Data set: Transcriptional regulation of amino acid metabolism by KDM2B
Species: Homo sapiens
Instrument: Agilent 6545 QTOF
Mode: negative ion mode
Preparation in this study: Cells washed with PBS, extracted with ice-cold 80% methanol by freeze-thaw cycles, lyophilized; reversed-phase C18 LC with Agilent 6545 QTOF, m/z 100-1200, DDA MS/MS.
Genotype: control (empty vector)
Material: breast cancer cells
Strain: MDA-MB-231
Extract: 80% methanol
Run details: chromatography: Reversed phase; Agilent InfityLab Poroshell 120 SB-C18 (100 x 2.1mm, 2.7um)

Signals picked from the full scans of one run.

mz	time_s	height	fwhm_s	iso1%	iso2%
482.102	86	1.2e5	4	-	-
497.102	86	1.1e5	3	-	-
913.009	86	1.1e5	3	-	-
752.476	86	1.0e5	3	-	-
1034.966	86	8.5e4	6	-	-
258.958	86	4.9e4	3	-	-
463.998	86	3.6e5	6	-	-
762.079	86	2.0e5	3	-	-
539.994	86	1.8e5	4	-	-
620.003	86	1.4e5	3	-	-
663.967	86	1.2e5	3	-	-
764.049	86	1.0e5	5	-	-
830.023	86	1.0e5	5	-	-
680.003	86	9.4e4	3	-	-
750.058	86	9.1e4	3	-	-
725.007	86	9.1e4	3	-	-
294.006	86	7.8e4	3	-	-
949.012	86	7.6e4	3	-	-
206.946	86	7.0e4	3	-	-
535.037	86	5.6e4	7	-	-
352.032	87	3.5e5	3	-	-
598.021	87	3.0e5	3	-	-
445.020	87	2.5e5	3	-	-
408.977	87	2.4e5	3	-	-
207.050	87	2.2e5	19	-	-
561.975	87	2.0e5	5	-	-
348.973	87	1.7e5	3	-	-
404.934	87	1.1e5	3	-	-
350.950	87	9.9e4	3	-	-
304.992	87	8.5e4	3	-	-
772.039	87	7.8e4	3	-	-
406.932	87	6.7e4	3	-	-
550.955	87	6.3e4	10	-	-
409.991	87	6.2e4	3	-	-
313.942	87	5.6e4	3	-	-
499.976	88	4.6e5	7	-	-
235.026	88	4.5e5	5	-	-
253.987	88	4.2e5	4	-	-
272.911	88	4.0e5	3	-	-
479.032	88	3.5e5	3	-	-
222.983	88	3.4e5	3	-	-
310.931	88	3.3e5	5	-	-
328.872	88	2.7e5	3	-	-
421.006	88	2.3e5	4	-	-
126.018	88	2.2e5	4	-	-
216.019	88	2.1e5	4	-	-
255.984	88	1.9e5	4	-	-
485.101	88	1.8e5	6	-	-
368.890	88	1.7e5	5	-	-
705.955	88	1.5e5	3	24	-
388.828	88	1.4e5	3	-	-
297.070	88	1.3e5	5	-	-
370.887	88	1.1e5	2	-	-
311.945	88	1.0e5	4	-	-
510.005	88	1.0e5	6	-	-
315.987	88	9.9e4	4	-	-
234.030	88	9.8e4	4	-	-
784.059	88	9.6e4	3	-	-
312.928	88	9.5e4	4	-	-
852.006	88	7.5e4	5	-	-
201.988	88	7.1e4	5	-	-
265.037	88	7.0e4	4	-	-
466.935	88	6.9e4	3	-	-
187.004	88	6.5e4	3	-	-
873.989	88	6.2e4	7	-	-
567.052	88	6.0e4	7	-	-
546.946	88	5.8e4	3	-	-
822.008	88	5.5e4	3	-	-
218.994	88	5.3e4	3	-	-
522.954	88	5.2e4	10	-	-
568.917	88	5.1e4	4	-	-
613.928	88	4.9e4	3	-	-
288.053	89	3.7e5	3	-	-
190.017	89	3.3e5	7	-	-
112.039	89	3.2e5	6	-	-
302.049	89	3.2e5	3	-	-
521.957	89	2.5e5	6	-	-
111.019	89	2.5e5	7	-	-
308.887	89	2.2e5	3	-	-
306.890	89	2.0e5	3	-	-
391.016	89	1.8e5	4	-	-
280.942	89	1.4e5	3	-	-
287.056	89	1.2e5	3	-	-
438.946	89	1.1e5	4	-	-
386.830	89	9.5e4	3	-	-
579.916	89	8.9e4	6	-	-
601.902	89	8.1e4	10	-	-
440.942	89	7.9e4	3	-	-
233.047	89	7.5e4	4	-	-
675.024	89	6.5e4	3	-	-
583.958	89	6.2e4	3	-	-
648.933	89	5.5e4	9	-	-
355.029	89	5.1e4	3	-	-
539.462	89	5.1e4	8	-	-
496.905	89	4.8e4	4	-	-
214.032	89	2.2e5	3	-	-
595.959	89	2.1e5	14	-	-
665.870	89	2.0e5	9	-	-
244.022	89	2.0e5	5	-	-
98.023	89	2.0e5	6	-	-
263.960	89	1.9e5	3	-	-
667.867	89	1.6e5	7	-	-
503.959	89	1.2e5	15	-	-
247.976	89	1.1e5	5	-	-
271.992	89	9.7e4	3	-	-
723.828	89	9.6e4	6	-	-
470.983	89	8.5e4	9	-	-
321.919	89	8.5e4	3	-	-
697.006	89	5.0e4	5	-	-
269.959	89	4.7e4	3	-	-
214.883	90	4.2e5	8	-	-
206.001	90	3.9e5	4	-	-
192.033	90	3.3e5	3	-	-
261.963	90	2.6e5	4	-	-
330.801	90	2.5e5	5	-	-
266.005	90	2.2e5	5	-	-
182.021	90	2.0e5	4	-	-
286.070	90	1.5e5	5	-	-
276.832	90	1.5e5	8	-	-
104.034	90	1.1e5	8	-	-
246.992	90	1.1e5	3	-	-
319.922	90	9.1e4	3	-	-
324.762	90	8.7e4	5	-	-
727.869	90	8.1e4	6	-	-
137.023	90	7.8e4	15	-	-
230.047	90	6.4e4	3	-	-
392.801	90	6.0e4	5	-	-
225.986	90	5.7e4	8	-	-
260.038	90	5.5e4	5	-	-
292.827	90	5.4e4	7	-	-
282.020	90	5.3e4	4	-	-
226.816	90	5.1e4	7	-	-
266.804	91	3.4e5	6	-	-
218.873	91	2.1e5	9	-	-
222.915	91	2.0e5	7	-	-
278.829	91	1.9e5	7	-	-
296.889	91	1.4e5	8	-	-
725.826	91	7.7e4	7	-	-
617.941	91	7.5e4	8	-	-
336.788	91	6.7e4	6	-	-
384.718	91	6.6e4	4	-	-
346.817	91	6.2e4	8	-	-
210.842	91	4.6e5	8	-	-
272.842	91	3.5e5	5	-	-
208.844	91	3.3e5	8	-	-
134.942	91	3.0e5	6	-	-
231.098	91	2.4e5	3	-	-
230.899	91	1.7e5	6	-	-
288.859	91	1.6e5	10	-	-
173.055	91	1.5e5	5	-	-
326.760	91	1.5e5	6	-	-
506.157	91	1.0e5	4	-	-
236.865	91	8.3e4	8	-	-
174.029	91	8.1e4	4	-	-
334.843	91	7.7e4	7	-	-
284.774	91	7.3e4	7	-	-
364.877	91	7.0e4	8	-	-
374.906	91	6.1e4	8	-	-
301.017	91	5.9e4	3	-	-
675.899	91	4.9e4	9	-	-
215.032	92	3.4e5	7	-	-
162.838	92	3.3e5	8	-	-
160.841	92	3.2e5	8	-	-
282.913	92	3.0e5	4	-	-
238.931	92	2.9e5	9	-	-
235.039	92	2.8e5	3	-	-
216.927	92	2.7e5	6	-	-
587.926	92	2.7e5	13	-	-
228.902	92	2.4e5	8	-	-
220.870	92	2.1e5	8	-	-
198.917	92	1.7e5	8	-	-
298.887	92	1.5e5	7	-	-
194.058	92	1.5e5	4	-	-
240.928	92	1.5e5	7	-	-
256.876	92	1.3e5	8	-	-
306.919	92	1.3e5	6	-	-
504.944	92	1.2e5	13	-	-
250.860	92	1.2e5	6	-	-
164.835	92	1.1e5	8	-	-
340.872	92	1.1e5	4	-	-
242.991	92	1.1e5	5	-	-
129.054	92	1.0e5	23	-	-
119.945	92	1.0e5	9	-	-
184.058	92	9.8e4	4	-	-
344.913	92	9.6e4	3	-	-
316.948	92	8.8e4	7	-	-
237.991	92	8.3e4	4	-	-
390.757	92	7.8e4	6	-	-
244.897	92	7.6e4	8	-	-
308.916	92	7.2e4	6	-	-
356.846	92	7.1e4	7	-	-
643.888	92	6.4e4	7	-	-
290.903	92	6.2e4	6	-	-
400.827	92	6.1e4	4	-	-
354.849	92	5.3e4	6	-	-
163.024	92	5.3e4	3	-	-
289.058	92	5.2e4	3	-	-
398.831	92	5.2e4	3	-	-
254.926	92	5.1e4	7	-	-
262.928	92	4.8e4	4	-	-
204.969	93	3.6e5	5	-	-
264.973	93	3.5e5	6	-	-
213.001	93	2.2e5	4	-	-
284.910	93	2.0e5	4	-	-
313.018	93	9.9e4	4	-	-
292.942	93	8.8e4	4	-	-
342.868	93	7.8e4	4	-	-
335.000	93	6.5e4	3	-	-
673.993	93	5.8e4	5	-	-
260.931	93	5.7e4	4	-	-
384.934	93	5.0e4	7	-	-
717.957	93	4.9e4	4	-	-
198.034	93	5.6e4	4	-	-
461.972	94	4.5e5	4	-	-
466.015	94	3.4e5	4	8	-
463.970	94	2.7e5	4	14	-
382.033	94	2.7e5	4	-	-
472.002	94	2.5e5	4	14	29
514.060	94	1.9e5	3	-	-
693.119	94	1.8e5	4	-	-
523.974	94	1.7e5	4	15	36
492.077	94	1.6e5	4	-	-
519.930	94	1.5e5	4	-	-
225.061	94	1.3e5	9	-	-
875.035	94	1.3e5	4	-	-
715.102	94	1.1e5	3	-	-
384.029	94	1.1e5	4	-	-
646.033	94	1.1e5	4	-	-
610.057	94	1.0e5	4	-	-
536.041	94	8.7e4	4	-	-
897.016	94	8.5e4	4	-	-
581.933	94	8.4e4	3	-	-
579.887	94	7.6e4	3	-	-
577.891	94	7.0e4	4	-	-
594.876	94	5.6e4	8	-	-
583.929	94	5.6e4	3	-	-
88.002	94	5.3e4	10	-	-
336.087	95	4.0e5	6	14	-
170.943	95	3.6e5	8	-	-
394.045	95	2.2e5	4	-	-
142.050	95	1.5e5	6	-	-
434.063	95	1.0e5	4	-	-
416.028	95	1.0e5	4	-	-
178.999	95	1.0e5	8	-	-
853.051	95	1.0e5	4	-	-
683.149	95	9.1e4	3	-	-
86.023	95	8.6e4	4	-	-
372.064	95	7.7e4	4	-	-
160.060	95	7.7e4	6	-	-
705.131	95	5.3e4	3	-	-
197.807	96	4.4e5	6	-	-
180.972	96	4.4e5	7	-	-
142.995	96	4.3e5	6	-	-
195.810	96	3.3e5	8	-	-
199.804	96	1.9e5	8	-	-
232.944	96	1.5e5	9	-	-
173.005	96	1.4e5	4	-	-
228.064	96	1.3e5	12	-	-
245.030	96	1.1e5	3	-	-
604.907	96	9.5e4	4	30	-
548.095	96	5.7e4	3	-	-
410.027	96	2.5e5	4	-	-
248.040	96	2.3e5	3	-	-
445.972	96	2.2e5	2	-	-
835.054	97	4.6e5	3	23	-
388.014	97	4.6e5	2	-	-
679.106	97	4.2e5	2	30	-
176.055	97	3.7e5	6	-	-
301.066	97	7.9e4	3	-	-
964.205	98	4.4e5	2	49	-
733.117	98	3.9e5	2	-	-
360.048	98	3.5e5	3	-	-
206.066	98	2.8e5	3	-	-
877.649	98	2.6e5	2	-	-
669.133	98	2.3e5	4	-	-
651.116	98	2.2e5	7	-	-
749.100	98	1.5e5	8	-	-
374.063	98	8.5e4	3	-	-
484.020	98	3.9e5	8	-	-
667.131	98	3.7e5	6	-	-
867.159	98	2.1e5	6	59	-
254.078	98	1.9e5	6	-	-
321.063	98	1.4e5	5	-	-
1018.222	98	1.1e5	3	-	-
228.098	98	1.1e5	6	-	-
97.719	98	1.0e5	5	-	-
826.679	98	9.1e4	4	-	-
260.070	99	3.9e5	5	-	-
1020.196	99	2.7e5	3	45	-
370.055	99	2.6e5	7	-	-
305.087	99	2.4e5	6	-	-
538.146	99	2.2e5	3	-	-
661.144	99	2.1e5	3	-	-
969.733	99	1.8e5	3	-	-
1089.784	99	1.7e5	3	84	-
249.055	99	1.6e5	5	-	-
390.038	99	9.3e4	5	-	-
276.065	99	8.7e4	3	-	-
431.091	99	8.2e4	7	-	-
931.235	100	4.0e5	4	96	-
629.154	100	3.9e5	6	38	-
1098.254	100	3.9e5	3	91	-
320.054	100	3.0e5	6	-	-
952.235	100	2.5e5	4	-	-
713.114	100	1.9e5	6	51	-
936.240	100	1.9e5	3	48	-
627.139	100	1.8e5	3	-	-
944.717	100	1.6e5	3	-	-
677.140	100	1.4e5	3	-	-
1020.703	100	1.1e5	4	113	-
595.149	100	9.9e4	6	-	-
766.701	100	9.0e4	3	-	-
160.006	100	8.9e4	6	-	-
88.039	100	8.4e4	3	-	-
791.104	100	7.7e4	4	-	-
789.061	100	6.8e4	7	-	-
866.658	100	2.7e5	5	45	-
708.106	100	2.2e5	5	-	-
662.604	100	1.3e5	4	-	-
726.117	100	1.0e5	3	-	-
274.105	100	9.6e4	6	-	-
999.200	100	9.6e4	5	-	-
956.208	100	7.0e4	4	-	-
122.023	100	5.1e4	24	-	-
991.169	101	4.1e5	6	32	-
694.127	101	3.6e5	4	30	-
419.446	101	1.7e5	4	-	-
744.130	101	1.5e5	3	-	-
337.082	101	1.3e5	6	-	-
692.111	101	1.3e5	4	-	-
506.156	101	1.2e5	3	-	-
1001.173	101	1.0e5	3	-	-
576.029	101	9.8e4	6	-	-
142.974	101	9.1e4	5	-	-
974.214	101	7.9e4	5	-	-
1044.674	101	7.7e4	6	-	-
210.087	101	7.1e4	6	-	-
172.029	102	2.0e5	7	-	-
278.124	102	2.0e5	9	-	-
891.128	102	1.6e5	3	-	-
945.223	102	1.4e5	6	-	-
156.029	102	5.8e4	8	-	-
418.090	102	3.1e5	5	-	-
125.000	102	3.0e5	6	-	-
503.106	102	2.4e5	5	-	-
363.097	102	2.2e5	3	-	-
730.089	102	2.1e5	6	-	-
584.045	102	2.0e5	6	-	-
760.078	102	1.9e5	7	-	-
752.135	102	1.5e5	4	-	-
774.116	102	8.4e4	3	-	-
248.033	103	3.8e5	4	-	-
440.071	103	2.1e5	3	-	-
410.123	103	1.6e5	4	-	-
679.106	103	1.3e5	3	-	-
286.054	103	1.2e5	3	-	-
659.122	103	9.6e4	3	-	-
524.166	103	7.0e4	3	-	-
396.046	104	3.7e5	5	-	-
720.061	104	2.6e5	3	-	-
388.014	104	2.3e5	5	-	-
159.046	104	2.0e5	4	-	-
313.051	104	1.2e5	3	-	-
126.997	104	1.2e5	6	-	-
231.999	104	1.1e5	6	-	-
857.035	104	9.8e4	3	-	-
443.976	104	9.5e4	3	-	-
722.058	104	9.2e4	4	-	-
374.063	104	8.5e4	3	-	-
253.059	104	6.2e4	6	-	-
164.037	104	5.9e4	3	-	-
208.982	104	3.4e5	6	-	-
244.050	104	2.6e5	3	-	-
269.025	104	2.4e5	5	-	-
189.020	104	2.0e5	17	-	-
190.039	104	1.6e5	8	-	-
476.094	104	1.4e5	3	-	-
474.105	104	1.2e5	3	-	-
413.080	104	1.2e5	4	-	-
448.017	104	9.1e4	4	-	-
628.055	104	8.3e4	9	-	-
648.932	104	8.1e4	5	-	-
876.111	104	7.1e4	3	-	-
542.068	105	3.1e5	4	23	-
256.094	105	2.5e5	4	-	-
204.987	105	1.8e5	3	-	-
224.999	105	1.8e5	6	-	-
231.031	105	1.4e5	3	-	-
854.129	105	1.1e5	4	-	-
363.034	105	9.5e4	3	-	-
564.049	105	9.4e4	4	-	-
618.062	105	8.0e4	3	-	-
345.016	105	6.6e4	5	-	-
884.067	105	5.8e4	5	-	-
393.003	105	5.6e4	4	-	-
712.114	105	5.0e4	3	-	-
325.015	106	1.5e5	4	-	-
359.048	106	1.4e5	4	-	-
275.022	106	1.4e5	6	-	-
361.039	106	1.3e5	4	-	-
